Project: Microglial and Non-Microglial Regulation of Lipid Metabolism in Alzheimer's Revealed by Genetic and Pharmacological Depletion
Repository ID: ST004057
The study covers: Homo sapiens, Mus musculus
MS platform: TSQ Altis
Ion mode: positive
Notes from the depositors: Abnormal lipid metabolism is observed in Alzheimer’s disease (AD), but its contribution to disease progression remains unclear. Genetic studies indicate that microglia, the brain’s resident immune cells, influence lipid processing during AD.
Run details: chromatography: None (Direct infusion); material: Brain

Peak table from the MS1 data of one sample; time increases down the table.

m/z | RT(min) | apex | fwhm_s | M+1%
962.1 | 5.30 | 3.7e5 | 5 | -
966.9 | 5.31 | 4.0e5 | 262 | -
645.1 | 5.31 | 4.0e5 | 4 | -
931.2 | 5.31 | 3.4e5 | 7 | -
733.0 | 5.31 | 2.8e5 | 6 | -
946.8 | 5.32 | 4.3e5 | 13 | -
943.4 | 5.32 | 4.1e5 | 28 | -
913.4 | 5.32 | 4.0e5 | 28 | -
713.8 | 5.32 | 4.0e5 | 8 | -
961.7 | 5.32 | 3.9e5 | 19 | -
987.8 | 5.32 | 3.8e5 | 20 | -
910.2 | 5.32 | 3.0e5 | 5 | -
892.8 | 5.34 | 4.2e5 | 14 | -
624.0 | 5.34 | 2.5e5 | 10 | -
663.1 | 5.35 | 4.2e5 | 22 | -
678.6 | 5.35 | 4.2e5 | 20 | -
996.0 | 5.35 | 3.8e5 | 14 | -
978.8 | 5.35 | 3.7e5 | 21 | -
608.6 | 5.36 | 3.6e5 | 10 | -
902.7 | 5.38 | 4.1e5 | 6 | -
983.1 | 5.38 | 3.9e5 | 10 | -
715.7 | 5.38 | 3.8e5 | 14 | -
976.8 | 5.38 | 3.6e5 | 14 | -
987.4 | 5.39 | 3.7e5 | 16 | -
877.3 | 5.40 | 4.2e5 | 11 | -
718.7 | 5.40 | 4.0e5 | 27 | -
617.8 | 5.40 | 3.9e5 | 13 | -
990.3 | 5.40 | 3.8e5 | 20 | -
964.1 | 5.40 | 3.7e5 | 6 | -
684.3 | 5.40 | 3.6e5 | 19 | -
978.1 | 5.40 | 3.6e5 | 27 | -
996.7 | 5.40 | 3.5e5 | 9 | -
943.0 | 5.40 | 3.0e5 | 5 | -
952.8 | 5.40 | 2.8e5 | 8 | -
930.0 | 5.40 | 2.8e5 | 6 | -
624.4 | 5.42 | 4.2e5 | 41 | -
897.2 | 5.42 | 4.1e5 | 6 | -
885.1 | 5.42 | 3.8e5 | 15 | -
968.2 | 5.42 | 3.8e5 | 14 | -
920.2 | 5.43 | 3.6e5 | 8 | -
714.9 | 5.43 | 3.6e5 | 11 | -
717.1 | 5.43 | 3.5e5 | 18 | -
605.8 | 5.44 | 3.8e5 | 16 | -
842.0 | 5.44 | 3.5e5 | 7 | -
885.8 | 5.46 | 4.1e5 | 17 | -
933.2 | 5.46 | 4.0e5 | 6 | -
844.9 | 5.46 | 3.6e5 | 12 | -
630.2 | 5.46 | 3.6e5 | 16 | -
912.3 | 5.47 | 4.3e5 | 18 | -
998.4 | 5.47 | 4.1e5 | 29 | -
628.2 | 5.47 | 3.8e5 | 14 | -
730.8 | 5.47 | 3.8e5 | 8 | -
904.2 | 5.47 | 3.7e5 | 8 | -
939.5 | 5.48 | 4.1e5 | 290 | -
666.0 | 5.48 | 4.0e5 | 9 | -
655.0 | 5.48 | 4.0e5 | 10 | -
914.4 | 5.50 | 4.3e5 | 28 | -
667.1 | 5.50 | 4.1e5 | 20 | -
778.0 | 5.50 | 3.2e5 | 8 | -
958.8 | 5.51 | 3.8e5 | 8 | -
713.9 | 5.51 | 3.5e5 | 6 | -
868.0 | 5.51 | 3.2e5 | 10 | -
725.8 | 5.52 | 4.1e5 | 4 | -
973.3 | 5.52 | 4.0e5 | 19 | -
618.5 | 5.52 | 3.9e5 | 18 | -
650.1 | 5.52 | 3.1e5 | 7 | -
963.1 | 5.54 | 4.2e5 | 35 | -
907.0 | 5.54 | 4.0e5 | 16 | -
871.9 | 5.55 | 4.2e5 | 10 | -
883.7 | 5.55 | 4.0e5 | 12 | -
890.0 | 5.55 | 3.8e5 | 14 | -
889.1 | 5.55 | 3.3e5 | 6 | -
925.3 | 5.56 | 4.1e5 | 18 | -
884.3 | 5.56 | 3.9e5 | 13 | -
963.6 | 5.56 | 3.8e5 | 22 | -
606.3 | 5.56 | 3.8e5 | 29 | -
665.0 | 5.58 | 4.2e5 | 18 | -
727.2 | 5.59 | 4.0e5 | 27 | -
989.9 | 5.59 | 3.7e5 | 13 | -
623.6 | 5.59 | 3.6e5 | 6 | -
965.8 | 5.60 | 4.1e5 | 28 | -
908.9 | 5.60 | 3.7e5 | 16 | -
857.0 | 5.60 | 3.6e5 | 12 | -
697.9 | 5.60 | 3.6e5 | 6 | -
714.9 | 5.60 | 2.8e5 | 8 | -
993.2 | 5.62 | 4.2e5 | 16 | -
961.0 | 5.62 | 3.7e5 | 18 | -
979.0 | 5.62 | 3.6e5 | 6 | -
643.8 | 5.62 | 3.6e5 | 6 | -
662.0 | 5.62 | 3.5e5 | 6 | -
981.5 | 5.63 | 4.1e5 | 26 | -
643.0 | 5.63 | 3.7e5 | 6 | -
959.3 | 5.63 | 3.7e5 | 10 | -
619.8 | 5.63 | 3.5e5 | 17 | -
988.3 | 5.64 | 3.8e5 | 18 | -
860.2 | 5.64 | 3.6e5 | 11 | -
703.3 | 5.66 | 4.2e5 | 22 | -
887.7 | 5.66 | 4.1e5 | 18 | -
909.9 | 5.66 | 4.1e5 | 10 | -
697.2 | 5.66 | 4.1e5 | 17 | -
